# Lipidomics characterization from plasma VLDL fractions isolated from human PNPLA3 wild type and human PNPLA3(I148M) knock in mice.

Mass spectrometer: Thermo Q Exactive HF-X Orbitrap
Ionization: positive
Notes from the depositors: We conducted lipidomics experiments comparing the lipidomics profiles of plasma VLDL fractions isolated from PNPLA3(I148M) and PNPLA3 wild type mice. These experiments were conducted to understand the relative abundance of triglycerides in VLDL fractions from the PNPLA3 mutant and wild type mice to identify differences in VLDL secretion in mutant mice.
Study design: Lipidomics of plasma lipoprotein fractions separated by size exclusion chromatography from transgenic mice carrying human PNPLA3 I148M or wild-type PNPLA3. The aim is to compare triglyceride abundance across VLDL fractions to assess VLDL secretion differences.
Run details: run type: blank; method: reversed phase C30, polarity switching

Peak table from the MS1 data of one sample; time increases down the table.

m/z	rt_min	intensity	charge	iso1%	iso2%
265.2021	12.91	1.3e5	-	-	-
702.4130	12.92	3.3e5	-	-	-
608.3938	12.92	2.4e5	-	-	-
799.4787	12.92	1.8e5	-	-	-
201.1597	12.92	1.7e5	-	-	-
241.1293	12.92	1.6e5	-	-	-
719.6498	12.92	1.4e5	-	-	-
1347.8835	12.94	5.6e5	-	-	-
736.5419	12.94	4.7e5	-	-	-
722.5027	12.94	4.0e5	-	-	-
778.5552	12.94	2.7e5	-	-	-
726.6109	12.94	1.8e5	-	-	-
219.1450	12.94	1.6e5	-	-	-
237.1119	12.94	1.5e5	-	-	-
297.1668	12.94	1.3e5	-	-	-
736.5078	12.95	5.1e5	-	-	-
834.5736	12.95	2.5e5	-	-	-
722.6245	12.95	1.8e5	-	-	-
564.5547	12.95	1.5e5	-	-	-
722.5303	12.97	2.7e5	-	-	-
437.3607	12.97	1.7e5	-	-	-
762.2191	12.97	1.4e5	-	-	-
1348.8867	12.98	5.1e5	1	59	-
733.5072	12.98	3.8e5	1	62	-
699.6399	12.98	3.4e5	1	59	-
760.5784	12.98	1.8e5	-	-	-
203.1389	12.98	1.8e5	-	-	-
215.1754	12.98	1.5e5	-	-	-
721.5074	13.00	5.6e5	-	-	-
288.9217	13.00	3.0e5	-	-	-
793.5447	13.00	2.9e5	-	-	-
721.6220	13.00	2.4e5	-	-	-
226.1298	13.00	1.6e5	-	-	-
414.2695	13.00	1.6e5	-	-	-
230.1749	13.00	1.6e5	-	-	-
281.1723	13.00	1.5e5	-	-	-
754.5267	13.01	1.8e5	-	-	-
289.1620	13.01	1.7e5	-	-	-
420.3318	13.01	1.3e5	-	-	-
701.4099	13.03	5.6e5	-	-	-
607.3909	13.03	5.3e5	-	-	-
838.5943	13.03	4.1e5	-	-	-
737.5096	13.03	3.2e5	-	-	-
747.6799	13.03	2.3e5	-	-	-
270.2425	13.03	1.6e5	-	-	-
293.1728	13.03	1.6e5	-	-	-
689.5238	13.03	1.6e5	-	-	-
210.1794	13.03	1.5e5	-	-	-
248.1240	13.03	1.4e5	-	-	-
749.5223	13.04	5.5e5	1	62	-
737.5470	13.04	2.7e5	-	-	-
759.5227	13.04	1.8e5	-	-	-
803.5008	13.04	1.7e5	-	-	-
216.1593	13.04	1.6e5	-	-	-
792.5428	13.06	4.1e5	-	-	-
227.1865	13.06	2.1e5	-	-	-
343.1536	13.06	2.0e5	-	-	-
202.1380	13.06	1.8e5	-	-	-
551.2406	13.06	1.7e5	-	-	-
385.2923	13.06	1.6e5	-	-	-
268.1758	13.06	1.6e5	-	-	-
231.1591	13.07	1.4e5	-	-	-
751.6318	13.07	1.4e5	-	-	-
679.6347	13.08	2.0e5	-	-	-
786.2026	13.08	1.8e5	-	-	-
224.8189	13.08	1.8e5	-	-	-
1371.0562	13.08	1.6e5	-	-	-
226.9514	13.10	2.8e5	-	-	-
504.4972	13.11	1.8e5	-	-	-
572.4883	13.11	1.6e5	-	-	-
745.6953	13.11	1.6e5	-	-	-
214.1800	13.11	1.4e5	-	-	-
309.1304	13.13	1.3e5	-	-	-
249.1705	13.14	1.7e5	-	-	-
526.5017	13.14	1.6e5	-	-	-
226.1297	13.14	1.5e5	-	-	-
740.6997	13.14	1.4e5	-	-	-
254.1382	13.14	1.4e5	-	-	-
634.6338	13.14	1.3e5	-	-	-
327.2016	13.16	1.3e5	-	-	-
265.0906	13.19	1.7e5	-	-	-
256.1540	13.19	1.6e5	-	-	-
216.1594	13.20	1.8e5	-	-	-
706.5935	13.20	1.7e5	-	-	-
676.6616	13.23	1.6e5	-	-	-
246.2426	13.26	1.4e5	-	-	-
762.2192	13.26	1.4e5	-	-	-
719.6500	13.28	1.9e5	-	-	-
633.5758	13.28	1.8e5	-	-	-
664.6225	13.28	1.7e5	-	-	-
204.1341	13.28	1.5e5	-	-	-
268.1020	13.28	1.3e5	-	-	-
306.0311	13.29	2.3e5	-	-	-
645.4978	13.29	1.9e5	-	-	-
277.0691	13.29	1.8e5	-	-	-
258.1560	13.29	1.4e5	-	-	-
775.6942	13.29	1.4e5	-	-	-
392.2877	13.29	1.3e5	-	-	-
740.7008	13.29	1.3e5	-	-	-
393.3381	13.31	4.2e5	-	-	-
